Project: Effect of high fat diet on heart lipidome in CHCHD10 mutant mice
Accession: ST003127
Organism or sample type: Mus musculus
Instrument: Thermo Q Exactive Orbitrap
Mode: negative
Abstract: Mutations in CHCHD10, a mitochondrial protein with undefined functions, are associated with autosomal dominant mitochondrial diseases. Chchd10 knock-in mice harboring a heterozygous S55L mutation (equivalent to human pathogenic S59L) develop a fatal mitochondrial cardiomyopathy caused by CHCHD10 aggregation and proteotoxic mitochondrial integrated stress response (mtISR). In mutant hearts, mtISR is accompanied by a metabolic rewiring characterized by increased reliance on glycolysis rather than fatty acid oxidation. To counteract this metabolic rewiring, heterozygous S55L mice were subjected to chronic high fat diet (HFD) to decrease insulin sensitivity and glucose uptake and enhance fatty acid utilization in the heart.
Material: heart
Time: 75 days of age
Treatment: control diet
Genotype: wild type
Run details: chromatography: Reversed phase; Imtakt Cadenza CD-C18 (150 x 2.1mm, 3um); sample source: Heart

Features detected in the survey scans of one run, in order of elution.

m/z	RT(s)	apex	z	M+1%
1093.6213	371	1.4e5	1	71
1598.9771	371	1.2e5	1	87
841.3890	371	1.2e5	-	-
540.6590	371	1.1e5	-	-
600.2875	371	1.1e5	-	-
1155.6212	371	1.0e5	-	-
812.2803	371	6.1e4	-	-
528.3099	372	4.8e5	1	28
625.3103	372	3.8e5	1	26
660.2895	372	2.6e5	1	25
754.2485	372	8.3e4	-	-
435.2514	372	6.8e4	-	-
728.2758	372	6.8e4	-	-
806.5011	372	5.3e4	-	-
638.3689	372	5.1e4	-	-
744.2936	373	1.8e5	1	32
666.2766	373	8.8e4	-	-
760.2657	373	7.9e4	-	-
708.2436	373	6.6e4	-	-
669.3340	373	6.2e4	-	-
641.2820	373	4.9e4	-	-
269.2121	374	4.6e5	1	20
645.3349	374	7.8e4	-	-
337.1995	374	5.6e4	-	-
1167.6316	374	5.3e4	-	-
354.1897	374	5.0e4	-	-
1136.7097	376	2.9e5	1	55
325.2746	376	1.8e5	1	30
1085.7131	376	1.6e5	1	53
1204.6970	376	1.2e5	-	-
321.2103	376	6.3e4	-	-
1120.6938	376	6.2e4	-	-
1221.6829	376	5.8e4	-	-
1058.6944	376	5.2e4	-	-
563.3616	377	5.5e5	1	33
657.3517	377	2.5e5	-	-
1169.7690	377	2.0e5	1	67
693.3476	377	1.1e5	1	22
721.3206	377	9.5e4	1	59
1153.6958	377	8.7e4	-	-
718.3165	377	7.3e4	-	-
690.0041	377	6.7e4	-	-
1067.7160	377	5.9e4	-	-
743.3036	377	5.0e4	-	-
699.3369	377	4.3e4	-	-
1101.7823	378	6.2e5	1	59
709.3654	378	3.8e5	1	38
625.3618	378	3.4e5	1	28
484.3314	378	2.5e5	-	-
639.3446	378	2.3e5	1	36
658.3699	378	2.2e5	1	31
703.3500	378	1.8e5	1	27
1013.7297	378	1.8e5	1	61
1111.7275	378	1.4e5	1	42
1006.6850	378	1.2e5	1	42
777.3517	378	9.8e4	-	-
1118.7728	378	9.1e4	-	-
1237.7583	378	8.3e4	-	-
1186.7551	378	7.7e4	-	-
571.3776	378	7.3e4	-	-
1100.7758	378	7.1e4	-	-
589.3742	378	6.5e4	-	-
761.3361	378	6.2e4	-	-
497.2883	378	6.2e4	-	-
512.3625	378	6.1e4	-	-
554.3288	378	5.9e4	-	-
674.4381	378	5.4e4	-	-
288.2918	378	5.2e4	-	-
687.3706	378	5.1e4	-	-
617.4161	378	4.4e4	-	-
786.3030	378	4.4e4	-	-
714.2778	378	4.4e4	-	-
593.3035	379	5.6e5	1	35
1094.7382	379	4.8e5	1	57
592.3622	379	2.5e5	1	31
556.3182	379	2.3e5	-	-
521.2827	379	1.9e5	-	-
631.3492	379	1.8e5	1	22
618.3183	379	1.7e5	-	-
1162.7261	379	1.6e5	1	66
1087.6940	379	1.5e5	1	61
599.2968	379	1.3e5	-	-
650.3075	379	1.2e5	-	-
725.3403	379	9.9e4	-	-
696.3044	379	9.4e4	-	-
726.3556	379	9.2e4	-	-
771.3372	379	8.9e4	-	-
719.3173	379	8.2e4	-	-
523.2787	379	7.0e4	-	-
1155.6828	379	6.8e4	-	-
686.3046	379	6.1e4	-	-
874.4472	379	5.9e4	-	-
839.3243	379	4.8e4	-	-
583.3361	380	5.2e5	1	27
506.3250	380	4.6e5	1	29
548.3013	380	3.9e5	1	40
702.3205	380	2.2e5	1	27
640.3716	380	9.8e4	-	-
558.3149	380	7.6e4	-	-
624.3056	380	5.2e4	-	-
